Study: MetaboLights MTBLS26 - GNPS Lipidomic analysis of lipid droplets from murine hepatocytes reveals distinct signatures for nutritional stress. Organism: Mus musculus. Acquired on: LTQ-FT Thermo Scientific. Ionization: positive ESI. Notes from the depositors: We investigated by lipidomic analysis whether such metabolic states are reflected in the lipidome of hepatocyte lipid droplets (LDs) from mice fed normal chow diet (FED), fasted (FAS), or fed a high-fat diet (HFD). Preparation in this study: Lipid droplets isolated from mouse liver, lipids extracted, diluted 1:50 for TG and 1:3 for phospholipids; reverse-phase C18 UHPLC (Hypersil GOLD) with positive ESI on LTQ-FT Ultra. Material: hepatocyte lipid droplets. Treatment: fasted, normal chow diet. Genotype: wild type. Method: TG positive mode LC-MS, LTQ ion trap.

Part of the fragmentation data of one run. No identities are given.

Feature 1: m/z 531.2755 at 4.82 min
m/z;RA
235.1363;100
307.1137;84
411.0490;79
133.0489;52
397.1896;48
243.1434;32
513.3395;24
463.0793;21
237.1839;19
473.0717;17
279.1544;14
261.2157;14
488.3813;13
157.0984;9

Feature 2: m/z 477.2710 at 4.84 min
m/z;RA
418.9830;100
361.0984;63
341.3287;13
349.2433;8
459.2452;7
460.2702;4
458.5011;3
419.8091;3
359.2760;2

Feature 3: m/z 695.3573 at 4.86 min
m/z;RA
627.3129;100
677.5242;45
679.0741;35
678.1647;28
325.2746;18
649.1927;16
473.8597;12
309.1338;12
603.4743;11
283.0570;11
686.1373;11
239.2173;9
659.2260;8
635.2728;4

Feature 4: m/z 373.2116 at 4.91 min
m/z;RA
357.1525;100
355.4268;24
283.2795;10
247.2308;7
356.0475;7
354.7191;6
337.1388;5
305.0047;5
346.0091;5
315.1465;4
187.1028;4
255.0474;4
204.7621;3
263.1356;2

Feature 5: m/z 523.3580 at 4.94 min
m/z;RA
505.3466;100
183.9592;37
455.1313;11
185.0389;10
327.0237;9
464.9790;7
478.0500;4
221.1156;3
373.2274;3
407.2209;3
329.1734;2

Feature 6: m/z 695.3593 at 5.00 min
m/z;RA
627.1925;100
677.6137;27
325.3291;22
500.4389;14
649.1827;13
549.6879;11
597.1365;10
469.4645;10
183.9933;9
580.4095;9
296.0424;8
659.9508;8
349.4053;7
611.4069;6

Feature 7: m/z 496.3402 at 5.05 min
m/z;RA
478.2878;100
184.0143;33
341.2274;10
479.3402;4
477.7209;4

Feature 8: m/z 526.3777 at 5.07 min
m/z;RA
508.3063;100
465.1768;54
509.2517;19
183.9981;18
184.9760;8
185.9610;6
506.4820;5
507.5100;2
167.9570;2

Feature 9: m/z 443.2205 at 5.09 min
m/z;RA
385.1007;100
325.2825;18
383.2440;13
425.1606;13
375.1135;12
221.1340;9
407.1637;5
424.2917;4
387.1102;4
427.1307;3
310.3166;3
320.3584;3
344.0231;3
271.0979;3

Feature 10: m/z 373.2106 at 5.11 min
m/z;RA
357.0237;100
355.2031;25
315.0461;9
337.1081;7
341.0014;7
191.0051;5
327.2675;5
284.3163;5
261.1917;5
217.2220;5
317.1910;5
133.1372;4
299.2338;4
259.3246;3

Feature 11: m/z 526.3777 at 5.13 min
m/z;RA
508.3217;100
465.2250;89
183.9918;18
509.2305;14
185.0069;7
186.0854;5
506.4511;3
167.9226;3

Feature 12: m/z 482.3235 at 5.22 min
m/z;RA
464.1143;100
341.2689;54
465.1109;16
421.2298;5
202.0862;3
422.8784;2

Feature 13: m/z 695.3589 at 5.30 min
m/z;RA
627.4237;100
325.1893;22
626.8178;18
677.3804;13
393.1776;13
386.9887;5
395.2667;5
414.9128;4
649.3633;4
326.2217;3
183.9561;3
610.4063;3
604.3093;3
552.1354;3

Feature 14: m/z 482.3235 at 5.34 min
m/z;RA
464.1656;100
341.2725;55
465.3198;47
202.0746;9
375.4409;4
421.3162;4
170.0312;4
467.5511;3
460.2654;2
473.9039;2

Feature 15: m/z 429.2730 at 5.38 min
m/z;RA
172.9271;100
340.9650;65
371.1601;23
131.8856;12
155.8847;12
114.8408;10

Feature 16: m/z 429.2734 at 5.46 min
m/z;RA
172.9189;100
340.9599;51
371.1750;26
155.8748;13
114.8674;12
131.9172;11
358.6694;4

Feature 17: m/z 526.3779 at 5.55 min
m/z;RA
508.3321;100
509.3645;18
183.9556;15
185.0615;8
507.7936;5
465.4227;4
186.0870;4

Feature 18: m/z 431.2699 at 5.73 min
m/z;RA
174.9211;100
343.0233;36
373.1227;24
157.8569;14
116.9582;13
311.3036;10
133.9998;9
341.0936;8
173.0116;5
173.9340;5
412.9790;4
342.0029;4
312.2628;3
301.3289;3

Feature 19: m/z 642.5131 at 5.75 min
m/z;RA
625.2106;100
491.4937;19
492.4114;15
556.9550;13
369.2984;10
624.3154;9
309.1979;7
428.1969;6
221.1187;6
429.3301;5
573.9001;5
257.2841;4
582.6439;4
431.2702;4

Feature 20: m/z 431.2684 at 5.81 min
m/z;RA
174.9320;100
342.9644;38
373.1844;28
116.8871;14
311.3832;10
134.0128;10
157.9369;9
341.9263;9
172.9512;6
341.0717;5
301.0923;4
173.9185;3
243.8943;3
413.3289;3

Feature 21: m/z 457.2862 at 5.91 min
m/z;RA
399.0754;100
341.1013;37
172.9386;32
401.1950;13
327.2922;5
131.9749;4
389.0772;4
114.9429;3
156.0228;3

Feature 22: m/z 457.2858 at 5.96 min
m/z;RA
399.1006;100
341.0781;35
172.9631;26
401.1372;11
398.3921;6
114.9681;5
389.2504;3
156.0087;3
327.2545;3
439.2449;2
131.9766;2

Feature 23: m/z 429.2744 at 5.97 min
m/z;RA
340.9809;100
172.9316;48
371.1742;11
155.9681;6
131.9490;6
114.9731;4
411.3344;3

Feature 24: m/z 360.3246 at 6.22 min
m/z;RA
342.2132;100
342.9597;34
314.0769;23
353.9058;11
234.9468;8
324.0373;7
292.0365;7
261.0503;6
316.0483;6
333.3192;6
300.7690;6
269.7748;6
318.0478;5
245.0000;3

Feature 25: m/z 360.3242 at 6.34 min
m/z;RA
342.1265;100
318.9345;24
342.9865;14
315.8950;12
301.9585;7
331.3130;6
257.9091;4
254.7273;3
191.0000;3
314.1818;3
198.9091;3

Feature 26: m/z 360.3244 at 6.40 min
m/z;RA
342.1873;100
316.0450;25
343.0733;17
252.9570;14
315.1835;13
291.9508;11
296.3242;11
292.8495;11
327.8734;9
148.1388;8
235.2261;7
95.0909;4
274.7273;4
217.0000;4

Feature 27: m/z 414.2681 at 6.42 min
m/z;RA
302.1013;100
326.9932;35
301.1348;34
396.2425;21
171.1826;8
344.3516;8
200.9454;8
199.2314;6
399.3702;6
356.9965;6
375.8578;5
133.0965;5
171.9948;5
367.8625;4

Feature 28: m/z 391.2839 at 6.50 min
m/z;RA
148.9391;100
278.9251;39
112.9374;21
166.9902;13
322.9217;6
345.0712;5
195.1376;5
264.9596;3
373.1462;3
305.8370;3
354.9069;2

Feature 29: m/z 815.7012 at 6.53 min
m/z;RA
184.0335;100
797.5029;46
540.4088;23
779.0941;17
793.1343;10
333.8646;9
768.8653;8
798.6791;7
743.2728;3
589.2728;3

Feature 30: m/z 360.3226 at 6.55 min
m/z;RA
342.2824;100
292.8797;40
343.9564;38
341.7406;37
316.0584;36
272.0444;21
302.9200;18
301.9755;18
292.0979;16
299.1468;10
300.9569;10
300.0470;10
177.9091;6
314.3636;5

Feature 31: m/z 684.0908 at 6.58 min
m/z;RA
428.9185;100
341.0675;52
355.0592;22
615.9720;21
666.3525;21
667.1890;11
596.4009;6
500.5438;5
549.3502;5
624.2401;5
324.9547;5
220.9054;4
643.4122;3
563.0494;3

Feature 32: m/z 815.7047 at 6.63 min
m/z;RA
184.0816;100
797.3593;81
762.5241;48
768.8353;24
755.1405;13
717.8538;10
699.2284;10
772.0455;10
473.1290;9
465.8645;9
604.7273;6
251.9091;6
530.2728;5
664.9091;5

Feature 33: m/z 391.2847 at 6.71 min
m/z;RA
148.9447;100
278.9903;27
166.9828;23
373.1402;10
113.0418;8
260.8124;7
322.9219;6
260.2300;6
195.1153;3
289.1909;2
199.1838;2

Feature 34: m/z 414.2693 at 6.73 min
m/z;RA
302.1684;100
326.8792;100
301.1757;57
396.3155;45
329.0531;10
353.9553;9
188.8738;8
171.0517;7
345.9568;7
399.0847;6
263.2313;6
367.7277;5
298.7858;4

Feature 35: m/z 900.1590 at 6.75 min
m/z;RA
882.5125;100
725.3797;17
602.5479;15
840.4042;14
615.4995;11
320.1401;10
622.3149;9
734.8182;4
881.8182;4
574.4545;4
526.6364;4
600.8182;3

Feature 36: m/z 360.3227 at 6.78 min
m/z;RA
342.2238;100
210.1482;23
271.0849;22
254.2573;18
301.9591;15
292.9558;12
313.7754;11
343.3121;11
332.3225;10
269.9091;5
243.9091;5
105.0909;5
292.0909;5
300.1818;4

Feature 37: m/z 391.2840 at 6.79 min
m/z;RA
148.8981;100
279.0031;23
167.0500;16
113.0444;13
373.3383;11
322.8463;6
321.1137;3
227.0430;3
303.2542;3
330.9211;3
195.1030;2
260.0033;2
133.0892;2

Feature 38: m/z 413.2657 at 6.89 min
m/z;RA
301.1522;100
395.2302;21
171.0128;10
344.8524;6
166.9246;5
279.1193;5
327.9999;4
371.1002;4
217.0988;4
367.0796;4
317.3189;3
212.8677;3
385.1393;3
354.7758;3

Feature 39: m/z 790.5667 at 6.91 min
m/z;RA
605.5168;100
772.5071;26
683.1545;16
743.8381;16
183.9930;15
651.3157;6
609.2303;6
755.5940;6
783.1351;5
773.5505;5
603.3636;3
737.1818;3
722.0909;2
746.0909;2

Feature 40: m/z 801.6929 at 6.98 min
m/z;RA
184.1200;100
782.9232;37
665.1031;26
783.4962;18
739.3259;18
765.5796;14
461.2296;14
472.4038;12
438.2278;12
733.5011;10
771.0000;8
793.0000;5
309.2727;5
652.3636;5

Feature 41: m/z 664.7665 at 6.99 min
m/z;RA
647.3256;100
646.3412;20
608.4115;19
606.6890;6
618.2239;5
371.2364;5
516.9567;5
621.2272;5
601.8657;4
367.1393;4
619.2728;3
628.5455;2
641.2728;2
605.9091;2

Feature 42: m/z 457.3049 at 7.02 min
m/z;RA
172.9460;100
399.2057;32
155.9362;13
131.8585;12
114.8572;11

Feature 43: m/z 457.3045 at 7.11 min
m/z;RA
172.9468;100
399.1886;37
114.8737;14
155.9159;13
132.0041;13

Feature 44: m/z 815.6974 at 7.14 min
m/z;RA
184.0792;100
797.4750;41
674.5767;28
746.8691;19
461.1227;18
762.3565;16
763.3992;9
603.9533;7
795.9537;7
699.3193;7
648.3636;3

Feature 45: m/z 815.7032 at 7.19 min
m/z;RA
183.9803;100
797.5029;29
712.6036;17
761.9900;16
746.9098;11
756.4619;10
601.7749;6
465.5020;5
780.5455;3
674.7273;3
798.0909;2
444.3636;2
579.3636;2

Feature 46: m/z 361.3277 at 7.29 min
m/z;RA
305.1627;100
343.0610;47
293.0005;38
303.1506;16
324.9872;13
249.1423;10
293.8224;6
133.1362;6
246.9561;4
257.2727;3
159.0909;3
333.3636;2
344.2727;2

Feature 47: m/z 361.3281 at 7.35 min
m/z;RA
343.0790;100
305.1675;94
292.9254;44
287.3209;20
300.8115;14
343.9995;13
245.1398;12
269.3384;10
314.9596;8
319.9464;6
253.2325;6
276.7646;6
329.2266;5
223.1376;5

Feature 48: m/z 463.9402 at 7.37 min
m/z;RA
264.2170;100
445.4079;77
446.3834;62
403.3473;16
226.1765;7
399.3184;7
170.9893;7
434.4613;6
301.1909;5
200.2281;5
395.7685;5
447.2083;5
419.9564;5
373.2283;4

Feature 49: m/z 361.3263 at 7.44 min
m/z;RA
342.9494;100
292.8951;76
305.2353;47
315.1238;26
302.9969;20
248.9085;17
343.9670;15
269.1273;15
243.2248;13
300.9514;11
316.0436;10
301.9576;9
263.1311;8
117.1290;8

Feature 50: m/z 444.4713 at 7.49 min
m/z;RA
427.1716;100
426.2809;45
377.1720;37
307.8795;24
375.9175;23
231.0508;18
398.1860;17
221.2020;17
399.1895;13
227.1260;10
318.2213;9
428.9648;9
383.9577;9
400.0469;7

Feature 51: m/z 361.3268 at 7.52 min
m/z;RA
343.1790;100
293.0057;61
325.2830;34
317.1745;25
301.0833;22
302.2168;20
269.3217;15
203.0827;15
271.1835;13
305.3177;13
303.9469;12
314.8739;12
175.1364;11
285.0424;11

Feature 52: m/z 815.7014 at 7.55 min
m/z;RA
184.1099;100
797.6273;67
674.3766;19
763.6283;17
757.6796;12
531.3096;10
746.3164;9
746.8726;9
638.6011;8
754.1367;6
558.7273;3
441.4546;3
748.1818;3
761.9091;3

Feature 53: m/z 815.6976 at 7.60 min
m/z;RA
184.0408;100
797.6310;49
796.1053;19
727.1818;3
768.3636;3
784.5455;3
769.0000;3
599.3636;3

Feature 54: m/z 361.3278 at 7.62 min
m/z;RA
343.0827;100
292.8061;67
302.9574;35
269.1416;27
276.9592;14
243.9068;13
305.0431;10
317.9453;9
175.1335;8
213.2248;8
315.9496;7
130.0000;5
259.0000;5
221.1818;4

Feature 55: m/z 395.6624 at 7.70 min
m/z;RA
377.2377;100
327.9301;43
309.7477;35
265.2725;30
378.0752;28
135.1665;18
321.0990;16
337.1353;16
111.1409;13
326.8233;13
167.1405;12
322.1381;11
349.3242;10
168.0490;10

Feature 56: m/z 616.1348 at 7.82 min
m/z;RA
598.2972;100
597.3477;82
569.8169;22
599.3207;15
531.0453;10
523.7169;9
579.4581;8
163.8098;8
430.1423;6
525.5993;6
547.7806;5
342.3167;4
468.5025;4
572.9634;4

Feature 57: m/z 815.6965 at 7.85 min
m/z;RA
184.0844;100
754.0867;21
797.2748;20
762.3733;15
799.4968;11
769.9087;10
559.4925;7
746.9623;6
793.9091;2

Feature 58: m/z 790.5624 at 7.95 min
m/z;RA
605.4457;100
649.3735;16
772.4512;12
650.5450;11
744.3521;6
465.5112;4
603.8566;4
572.4971;3
184.0487;3
606.0000;2
470.2727;2
750.1818;2

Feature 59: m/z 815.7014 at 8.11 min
m/z;RA
183.9970;100
797.4778;57
796.3896;14
612.1846;11
656.3215;7
720.0438;7
461.3185;5
603.8182;3
792.0000;3
730.3636;3
712.3636;3
674.6364;2
477.8182;2
781.2728;2

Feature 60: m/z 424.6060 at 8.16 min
m/z;RA
407.1378;100
378.1883;54
356.9625;46
415.1705;33
365.1884;27
288.9146;26
379.2503;23
210.2587;15
379.9502;14
355.9519;13
396.1360;12
218.1361;12
406.1381;11
367.1351;10

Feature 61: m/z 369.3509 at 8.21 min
m/z;RA
327.0527;100
281.0659;81
243.1777;59
351.1722;59
161.1339;58
175.1416;56
287.1717;56
147.0356;52
233.1554;48
257.2599;45
189.1422;41
215.0990;40
203.1716;38
135.0708;35

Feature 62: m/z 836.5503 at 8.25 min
m/z;RA
651.4883;100
695.4973;25
776.6393;15
738.0949;9
802.2545;9
818.2759;8
678.3610;6
207.1001;6
754.6335;6
749.7726;4
510.4119;4
517.3145;3
792.3239;3
804.2315;3

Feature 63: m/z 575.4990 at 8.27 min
m/z;RA
319.3548;100
263.2717;49
557.4402;37
313.2916;33
508.3729;30
489.9546;28
239.2340;28
135.1269;27
506.8802;26
519.3586;24
494.4102;22
221.1919;15
515.5425;15
558.5425;13

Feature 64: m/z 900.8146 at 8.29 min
m/z;RA
883.8494;100
601.5846;72
882.5137;50
832.6838;17
812.5074;16
399.3217;12
619.5027;10
664.5455;6
627.6364;6
641.7273;5
846.7273;5
756.8182;5
764.9091;5
864.6364;5

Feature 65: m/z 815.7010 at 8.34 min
m/z;RA
183.9918;100
797.5543;98
461.2380;24
796.9122;16
619.3237;8
457.2237;6
527.4054;6
449.9529;6
777.4069;6
487.3636;3
763.4546;3
733.8182;3
708.7273;3

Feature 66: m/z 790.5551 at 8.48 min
m/z;RA
605.5844;100
649.3721;27
772.4459;12
773.2689;5
728.7817;4
399.4054;4
745.3264;3
771.7807;3
718.5045;3
755.1291;3
375.9583;3
781.0498;3
221.0437;3
773.9556;2

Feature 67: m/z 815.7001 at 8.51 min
m/z;RA
183.9671;100
797.4300;31
798.0588;20
738.1741;7
461.1832;6
678.9197;5
768.8626;4
533.4118;3
623.2285;3

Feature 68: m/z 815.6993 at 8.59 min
m/z;RA
183.9788;100
797.5623;38
461.4279;12
762.3183;9
707.7727;4
208.0334;3
502.4146;3
636.0536;3
209.0500;3

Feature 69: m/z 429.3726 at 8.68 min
m/z;RA
165.0114;100
340.9738;75
411.2654;19
205.1485;19
401.2980;15
163.0142;14
219.1183;10
191.1105;8
175.0595;6
177.1753;6
173.0311;5
303.2349;5
149.1013;5
233.1376;4

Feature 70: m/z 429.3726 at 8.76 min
m/z;RA
164.9939;100
340.9859;68
205.0415;24
411.2914;18
401.2942;16
163.1317;15
219.1001;8
191.0956;7
175.1304;6
176.9848;6
173.0394;4
201.0464;4
303.3058;3
149.1009;3

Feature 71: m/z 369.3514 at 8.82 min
m/z;RA
243.1444;100
233.1595;64
287.2825;60
161.1480;59
203.1947;54
257.0790;52
134.9977;51
259.1720;50
189.1681;48
175.1298;47
147.0767;45
229.2082;38
273.3335;36
215.2259;36

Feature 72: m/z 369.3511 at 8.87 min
m/z;RA
243.1183;100
161.0328;88
147.0364;81
233.2202;70
257.0554;67
287.1185;63
135.0157;59
215.1894;56
259.1385;50
189.0486;49
149.1217;47
175.0701;46
203.1648;43
229.1684;39

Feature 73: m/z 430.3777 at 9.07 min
m/z;RA
164.9784;100
341.9134;60
165.9990;43
205.0345;37
164.0567;35
412.2706;23
340.9087;16
402.3596;16
163.0284;12
311.2961;11
220.1519;9
206.1619;8
191.0819;6
219.1163;6

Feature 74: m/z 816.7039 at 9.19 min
m/z;RA
183.9638;100
798.5555;74
631.6368;24
725.7438;11
462.0405;11
799.4180;8
753.5240;6
675.6794;5
647.5899;5
392.3192;5
769.5087;4
571.6785;4
728.7665;3
781.2728;3

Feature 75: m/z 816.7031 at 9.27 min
m/z;RA
184.0388;100
798.5662;37
631.5680;23
185.0509;10
797.8770;10
651.3142;4
684.6823;4
337.4149;3
466.2166;3
621.3261;3
480.1353;3
782.5865;3
733.7747;2

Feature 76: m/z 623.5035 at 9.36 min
m/z;RA
313.1696;100
337.3340;55
239.2176;23
211.1564;18
185.1471;17
367.3002;17
173.1381;16
157.0656;16
183.0544;16
605.2048;15
169.0540;15
311.1118;15
197.2232;15
269.2328;13

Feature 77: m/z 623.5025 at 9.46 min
m/z;RA
313.2467;100
337.2214;53
199.1403;27
209.1288;18
197.1946;17
157.0089;16
185.0720;15
155.0014;14
183.0406;13
161.1552;13
171.0925;12
181.0998;12
145.1536;12
169.0394;10

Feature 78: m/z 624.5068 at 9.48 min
m/z;RA
313.1948;100
314.2369;31
183.1633;28
337.3125;28
165.1213;21
606.3252;19
159.1075;17
367.3413;16
199.2184;16
171.1212;15
184.2068;15
239.2090;14
181.2157;14
169.0949;13

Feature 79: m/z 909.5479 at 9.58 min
m/z;RA
649.4394;100
283.0651;46
627.3818;11
341.3911;7
667.4091;3
891.6187;3
625.2778;3

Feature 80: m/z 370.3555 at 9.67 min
m/z;RA
243.1265;100
161.1394;72
147.0039;68
189.0715;53
244.1402;53
259.2469;49
135.0831;48
257.1501;46
149.1429;43
258.1608;41
175.1553;40
287.2212;40
203.0762;39
215.2163;39

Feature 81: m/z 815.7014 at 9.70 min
m/z;RA
184.0613;100
797.4811;29
461.3090;13
674.4808;5
790.0159;4
771.9954;3

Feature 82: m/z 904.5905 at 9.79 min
m/z;RA
599.4762;100
287.0478;37
604.6866;32
886.6943;15
858.6248;14
287.9985;10
313.3187;10
869.5960;8
845.1472;8
624.3261;8
887.2274;8
885.9437;7
623.5836;7
817.4023;7

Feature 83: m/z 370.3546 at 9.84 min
m/z;RA
243.1292;100
161.0191;70
147.0190;66
189.0782;61
244.1407;59
135.0181;54
257.1960;50
259.2564;46
215.1137;44
273.2009;43
175.0703;42
258.1674;41
149.1307;40
287.1835;40

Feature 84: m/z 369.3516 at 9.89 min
m/z;RA
243.1207;100
161.0420;59
287.1948;50
257.1587;50
134.9831;50
147.0297;49
233.1071;47
203.1035;46
189.0766;45
259.1287;44
215.0882;39
149.0375;38
175.0763;35
273.1718;34

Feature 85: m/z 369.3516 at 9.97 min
m/z;RA
243.1474;100
161.0556;63
146.9950;58
135.0285;57
257.1184;57
259.2094;54
287.1649;50
203.1072;49
233.1439;48
189.0286;47
273.1817;44
149.0439;44
215.0833;42
175.0338;41

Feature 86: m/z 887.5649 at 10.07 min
m/z;RA
627.4200;100
869.5664;28
851.7099;20
802.4698;17
341.2758;15
841.4965;12
269.1823;10
871.0401;7
601.5859;7
788.6811;7
609.5059;7
589.5912;6
287.3228;6
819.6804;6

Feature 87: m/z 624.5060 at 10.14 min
m/z;RA
313.1838;100
314.3033;36
169.0487;25
337.3077;22
171.0258;20
185.1724;20
199.1202;19
183.1202;18
181.0952;18
159.1046;17
197.1474;15
225.1552;15
165.1461;14
145.0820;14

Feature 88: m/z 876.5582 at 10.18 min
m/z;RA
808.4959;100
858.6737;35
602.4264;30
578.5622;17
576.3966;14
601.6281;11
577.6968;9
575.4637;6
817.5872;4
830.6963;4
790.8146;3
532.5961;3
595.4088;3
840.9991;2

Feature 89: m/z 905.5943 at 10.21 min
m/z;RA
645.4294;100
600.4026;83
287.0305;68
837.5965;39
599.5135;27
623.5610;25
598.5033;17
887.6194;17
605.3132;15
283.1798;15
831.4024;11
684.1281;10
242.3064;10
423.3071;10

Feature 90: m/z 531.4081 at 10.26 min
m/z;RA
345.1013;100
273.0537;54
513.1880;42
291.1073;20
166.9109;5
363.1474;3
185.0474;3
485.0332;2

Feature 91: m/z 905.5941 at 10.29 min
m/z;RA
600.5007;100
645.5529;64
837.5212;57
283.0569;37
286.9241;34
820.4715;28
818.4138;28
860.2394;25
866.5928;23
709.2302;19
605.3595;18
401.1353;16
817.5110;14
623.5463;13
